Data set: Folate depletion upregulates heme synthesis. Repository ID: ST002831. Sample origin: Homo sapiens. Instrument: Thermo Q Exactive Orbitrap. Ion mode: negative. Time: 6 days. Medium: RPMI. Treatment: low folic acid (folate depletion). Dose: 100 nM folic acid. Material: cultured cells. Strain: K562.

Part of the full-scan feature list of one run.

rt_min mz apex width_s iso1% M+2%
1.68 768.558 1.0e5 15 59 -
1.68 645.451 1.0e5 13 44 -
1.68 834.589 1.0e5 17 56 -
1.68 728.526 9.2e4 17 44 -
1.68 91.287 8.7e4 17 - -
1.68 726.547 8.5e4 13 39 -
1.68 770.573 8.2e4 19 54 -
1.68 778.566 8.1e4 17 45 -
1.68 732.498 7.9e4 13 - -
1.68 698.560 7.5e4 14 49 -
1.68 756.559 7.3e4 11 - -
1.68 94.068 7.2e4 13 - -
1.70 325.184 7.0e5 12 19 6
1.70 646.616 2.0e5 12 48 16
1.70 327.233 1.9e5 11 31 -
1.70 618.585 1.2e5 11 53 -
1.70 279.233 8.1e4 16 - -
1.70 697.484 7.6e4 14 42 -
1.71 281.248 7.3e5 15 19 -
1.71 311.168 6.6e5 11 18 4
1.71 716.526 4.7e5 24 48 10
1.71 265.148 3.4e5 10 11 -
1.71 297.153 2.5e5 9 19 -
1.71 388.155 1.2e5 12 25 -
1.71 309.280 9.7e4 12 23 -
1.71 307.264 7.9e4 11 - -
1.73 303.233 1.4e5 13 - -
1.75 763.565 6.0e5 30 41 11
1.75 761.550 1.4e5 26 43 -
1.77 253.217 1.5e5 16 - -
1.77 241.217 1.4e5 16 - -
1.79 355.067 1.2e5 28 - -
1.79 616.473 1.1e5 28 35 -
1.79 482.175 9.5e4 9 26 -
1.80 297.061 7.7e5 8 - -
1.80 239.060 1.5e5 19 - -
1.82 327.036 3.9e5 10 14 -
1.82 227.201 3.7e5 13 12 -
1.82 297.146 2.5e5 7 - -
1.82 555.111 1.3e5 10 30 -
1.82 220.178 1.1e5 68 - -
1.82 297.025 1.1e5 10 - -
1.82 402.067 9.7e4 11 - -
1.82 164.084 8.0e4 13 - -
1.82 599.320 8.0e4 15 - -
1.84 345.083 5.1e5 9 16 -
1.84 413.072 4.8e5 9 13 -
1.86 329.051 6.6e5 11 16 -
1.86 368.062 6.0e5 16 19 -
1.86 584.357 5.7e5 19 28 8
1.86 299.041 4.8e5 9 13 -
1.86 582.342 3.9e5 18 34 -
1.86 199.170 3.0e5 24 - -
1.86 257.066 2.9e5 7 - -
1.86 343.067 1.9e5 14 - -
1.86 242.043 1.6e5 7 - -
1.86 308.041 1.6e5 19 - -
1.86 399.057 1.4e5 13 - -
1.86 316.104 1.3e5 9 - -
1.86 400.051 1.3e5 9 - -
1.86 488.104 1.2e5 10 - -
1.86 437.267 1.2e5 16 22 -
1.86 460.110 1.2e5 10 - -
1.86 167.035 1.1e5 9 - -
1.86 223.028 1.1e5 20 - -
1.86 630.343 1.0e5 16 - -
1.86 309.025 9.4e4 12 - -
1.86 185.009 9.2e4 9 - -
1.86 236.096 8.1e4 6 - -
1.86 336.073 7.7e4 16 - -
1.88 469.062 1.2e5 10 - -
1.89 382.078 4.4e5 12 13 -
1.89 328.013 2.1e5 8 - -
1.89 409.236 2.1e5 16 22 -
1.89 480.310 1.4e5 21 29 -
1.89 403.088 1.2e5 10 - -
1.89 211.134 1.1e5 11 - -
1.89 628.327 1.0e5 16 48 -
1.89 444.115 1.0e5 8 - -
1.89 604.326 1.0e5 14 32 -
1.89 457.235 9.9e4 16 - -
1.89 500.104 9.3e4 10 - -
1.89 474.088 7.7e4 11 - -
1.89 385.041 7.5e4 17 - -
1.91 318.083 1.7e5 10 - -
1.91 368.099 1.6e5 13 - -
1.91 308.078 1.2e5 16 - -
1.91 363.057 1.1e5 8 - -
1.91 486.089 8.4e4 12 - -
1.93 242.030 5.9e5 9 - -
1.93 282.025 5.7e5 11 13 -
1.93 498.289 5.1e5 13 28 -
1.93 324.072 4.9e5 15 14 -
1.93 185.155 2.7e5 13 - -
1.93 375.057 2.5e5 12 - -
1.93 95.980 2.0e5 128 - -
1.93 361.041 1.9e5 8 - -
1.93 255.014 1.8e5 10 - -
1.93 435.252 1.6e5 15 26 -
1.93 478.294 1.5e5 18 31 -
